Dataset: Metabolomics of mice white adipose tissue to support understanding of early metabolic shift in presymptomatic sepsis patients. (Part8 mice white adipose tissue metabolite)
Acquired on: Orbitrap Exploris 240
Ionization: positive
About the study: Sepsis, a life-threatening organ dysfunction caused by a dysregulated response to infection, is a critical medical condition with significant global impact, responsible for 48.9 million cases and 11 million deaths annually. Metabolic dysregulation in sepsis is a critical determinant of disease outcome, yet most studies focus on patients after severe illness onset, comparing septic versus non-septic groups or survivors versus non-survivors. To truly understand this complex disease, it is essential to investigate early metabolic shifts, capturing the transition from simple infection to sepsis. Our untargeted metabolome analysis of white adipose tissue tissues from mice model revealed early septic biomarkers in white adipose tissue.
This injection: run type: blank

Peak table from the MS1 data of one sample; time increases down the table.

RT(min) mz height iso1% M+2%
9.79 285.206 5.9e4 - -
9.80 183.138 7.7e4 - -
9.81 406.120 2.5e5 - -
9.81 86.060 9.3e4 - -
9.81 193.143 8.3e4 - -
9.81 144.066 7.6e4 - -
9.81 125.032 6.3e4 - -
9.82 227.201 2.9e5 - -
9.82 87.084 2.1e5 - -
9.82 209.190 1.7e5 - -
9.82 244.227 1.0e5 - -
9.82 277.180 9.2e4 - -
9.82 380.337 7.8e4 - -
9.82 98.079 7.2e4 - -
9.82 193.970 6.7e4 - -
9.83 535.400 1.5e5 - -
9.83 513.322 9.3e4 - -
9.83 221.117 9.0e4 - -
9.83 149.961 8.6e4 - -
9.83 446.801 7.4e4 - -
9.83 249.206 7.3e4 - -
9.83 103.075 6.7e4 - -
9.83 267.157 5.5e4 - -
9.84 240.232 1.0e5 - -
9.84 257.248 7.4e4 - -
9.84 213.160 6.8e4 - -
9.84 517.778 6.2e4 - -
9.84 103.050 5.7e4 - -
9.85 299.222 1.2e5 - -
9.85 339.214 1.1e5 - -
9.85 297.279 7.6e4 - -
9.85 289.274 7.0e4 - -
9.85 255.158 6.1e4 - -
9.86 383.141 2.2e5 - -
9.86 214.217 2.0e5 - -
9.86 189.112 1.1e5 - -
9.86 242.248 8.2e4 - -
9.86 587.868 8.0e4 - -
9.86 420.319 7.9e4 - -
9.86 213.185 7.5e4 - -
9.86 152.969 6.5e4 - -
9.86 153.127 6.3e4 - -
9.87 327.078 9.2e4 - -
9.87 143.070 6.8e4 - -
9.87 556.442 6.3e4 - -
9.89 301.238 1.4e5 - -
9.89 127.075 8.9e4 - -
9.90 315.134 7.4e4 - -
9.90 300.290 6.2e4 - -
9.90 284.267 6.0e4 - -
9.90 579.362 5.9e4 - -
9.91 311.220 1.3e5 - -
9.91 150.112 6.5e4 - -
9.92 289.237 2.0e5 - -
9.92 415.211 7.2e4 - -
9.92 233.190 7.2e4 - -
9.92 256.300 6.8e4 - -
9.92 619.527 6.6e4 - -
9.92 440.268 6.1e4 - -
9.92 313.310 6.0e4 - -
9.93 491.309 7.7e4 - -
9.93 172.170 7.0e4 - -
9.94 333.264 1.1e5 - -
9.94 513.387 9.8e4 - -
9.94 144.983 8.7e4 - -
9.94 163.075 8.3e4 - -
9.94 144.102 5.8e4 - -
9.95 285.242 3.3e5 - -
9.95 329.211 1.8e5 - -
9.95 276.290 1.5e5 - -
9.95 127.112 1.2e5 - -
9.95 614.448 1.0e5 - -
9.95 615.455 9.1e4 - -
9.95 225.185 6.7e4 - -
9.95 139.075 6.3e4 - -
9.95 67.054 5.9e4 - -
9.96 243.195 1.6e5 - -
9.96 570.421 1.5e5 - -
9.96 356.352 1.1e5 - -
9.96 237.221 8.0e4 - -
9.97 571.429 2.3e5 63 -
9.97 526.395 1.2e5 - -
9.97 225.148 9.6e4 - -
9.97 548.452 8.0e4 - -
9.97 291.195 7.3e4 - -
9.97 295.225 6.8e4 - -
9.97 285.206 6.0e4 - -
9.98 297.082 4.5e5 17 -
9.98 445.120 4.1e5 42 -
9.98 223.064 3.3e5 - -
9.98 167.055 2.4e5 - -
9.98 482.369 1.3e5 - -
9.98 337.272 8.3e4 - -
9.98 168.102 7.8e4 - -
9.98 467.875 7.6e4 - -
9.98 97.101 6.3e4 - -
10.00 199.126 8.2e4 - -
10.01 261.242 9.3e4 - -
10.01 197.154 8.6e4 - -
10.01 557.348 7.5e4 - -
